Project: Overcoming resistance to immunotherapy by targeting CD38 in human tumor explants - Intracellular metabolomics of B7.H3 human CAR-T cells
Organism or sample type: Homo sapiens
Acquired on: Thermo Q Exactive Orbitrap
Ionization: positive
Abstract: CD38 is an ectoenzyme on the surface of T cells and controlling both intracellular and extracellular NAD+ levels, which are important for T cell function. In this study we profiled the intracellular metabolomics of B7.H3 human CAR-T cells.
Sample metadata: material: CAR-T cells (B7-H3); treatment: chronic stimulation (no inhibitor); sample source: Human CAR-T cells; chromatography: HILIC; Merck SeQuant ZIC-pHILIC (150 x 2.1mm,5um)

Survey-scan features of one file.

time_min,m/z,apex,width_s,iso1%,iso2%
4.00,394.146,6.9e5,12,-,-
4.00,295.033,6.3e5,23,-,-
4.00,260.077,4.6e5,38,-,-
4.00,338.109,3.9e5,12,-,-
4.00,375.143,3.4e5,15,-,-
4.00,171.040,3.1e5,18,-,-
4.00,251.064,2.9e5,32,-,-
4.02,217.082,1.8e6,20,-,-
4.02,343.114,1.4e6,35,-,-
4.02,230.085,6.6e5,18,-,-
4.02,180.100,6.2e5,38,-,-
4.02,132.066,5.7e5,39,-,-
4.02,271.093,5.5e5,21,-,-
4.02,231.069,3.1e5,10,-,-
4.02,338.342,3.1e5,78,-,-
4.02,479.021,2.7e5,6,-,-
4.04,114.055,7.1e5,29,-,-
4.04,297.128,3.3e5,35,-,-
4.04,324.119,2.8e5,34,-,-
4.06,257.088,5.8e5,30,-,-
4.08,72.044,6.8e5,12,-,-
4.08,243.061,6.5e5,28,-,-
4.08,154.050,5.8e5,20,-,-
4.08,212.056,5.2e5,20,-,-
4.09,74.060,1.6e6,10,-,-
4.09,180.151,8.8e5,8,-,-
4.09,254.064,5.7e5,14,-,-
4.11,444.143,2.5e6,20,17,-
4.11,391.175,4.5e5,20,-,-
4.11,358.125,2.7e5,14,-,-
4.13,241.082,7.8e5,31,-,-
4.13,443.146,7.5e5,16,-,-
4.13,366.156,3.7e5,15,-,-
4.13,320.098,2.8e5,52,-,-
4.13,228.098,2.6e5,18,-,-
4.13,400.245,2.6e5,14,-,-
4.15,319.114,1.1e6,16,-,-
4.15,258.074,6.4e5,34,-,-
4.15,327.119,5.8e5,18,-,-
4.15,342.130,2.6e5,20,-,-
4.17,205.087,6.0e5,32,-,-
4.17,84.045,4.9e5,40,-,-
4.17,362.038,4.7e5,30,-,-
4.17,244.082,3.5e5,17,-,-
4.19,74.060,2.5e6,10,-,-
4.19,206.083,2.0e6,34,-,-
4.19,367.152,1.3e6,16,18,-
4.19,180.076,1.3e6,23,-,-
4.19,180.152,9.8e5,6,-,-
4.19,301.075,5.2e5,16,-,-
4.21,180.094,2.3e6,34,-,-
4.21,140.107,9.2e5,17,-,-
4.21,471.113,8.1e5,13,-,-
4.21,180.071,4.5e5,27,-,-
4.21,88.039,4.0e5,39,-,-
4.21,161.056,3.3e5,15,-,-
4.21,169.070,3.1e5,15,-,-
4.21,203.220,3.1e5,71,-,-
4.23,283.064,1.3e6,34,-,-
4.23,180.021,8.0e5,18,-,-
4.23,224.094,3.2e5,14,-,-
4.25,181.084,1.9e6,35,-,-
4.25,472.110,1.6e6,14,18,-
4.25,445.126,1.5e6,12,22,-
4.25,490.121,8.1e5,12,-,-
4.25,87.055,6.9e5,14,-,-
4.25,307.026,6.4e5,16,-,-
4.25,75.055,6.2e5,8,-,-
4.25,163.080,6.1e5,37,-,-
4.25,548.200,5.9e5,9,-,-
4.25,147.088,5.3e5,16,-,-
4.25,275.087,4.7e5,14,-,-
4.25,152.119,4.4e5,17,-,-
4.25,207.087,3.8e5,22,-,-
4.25,199.120,3.6e5,15,-,-
4.25,489.124,3.5e5,9,-,-
4.25,146.093,3.1e5,14,-,-
4.25,380.049,2.7e5,14,-,-
4.27,302.071,2.1e6,15,-,-
4.27,386.147,1.6e6,10,16,-
4.27,367.140,1.3e6,14,-,-
4.27,102.066,5.8e5,13,-,-
4.27,116.082,5.7e5,13,-,-
4.27,183.095,4.6e5,32,-,-
4.27,217.104,4.5e5,18,-,-
4.27,180.067,4.5e5,38,-,-
4.27,467.108,4.2e5,14,-,-
4.27,385.150,4.0e5,12,-,-
4.27,100.051,3.2e5,15,-,-
4.27,345.146,3.0e5,7,-,-
4.27,159.088,2.7e5,7,-,-
4.27,351.110,2.6e5,5,-,-
4.29,301.041,1.1e6,38,-,-
4.29,72.044,6.2e5,12,-,-
4.29,180.102,5.1e5,34,-,-
4.29,229.056,4.2e5,37,-,-
4.31,149.082,2.4e6,17,-,-
4.31,193.109,2.4e6,13,-,-
4.31,155.093,2.3e6,9,-,-
4.31,175.098,2.2e6,12,-,-
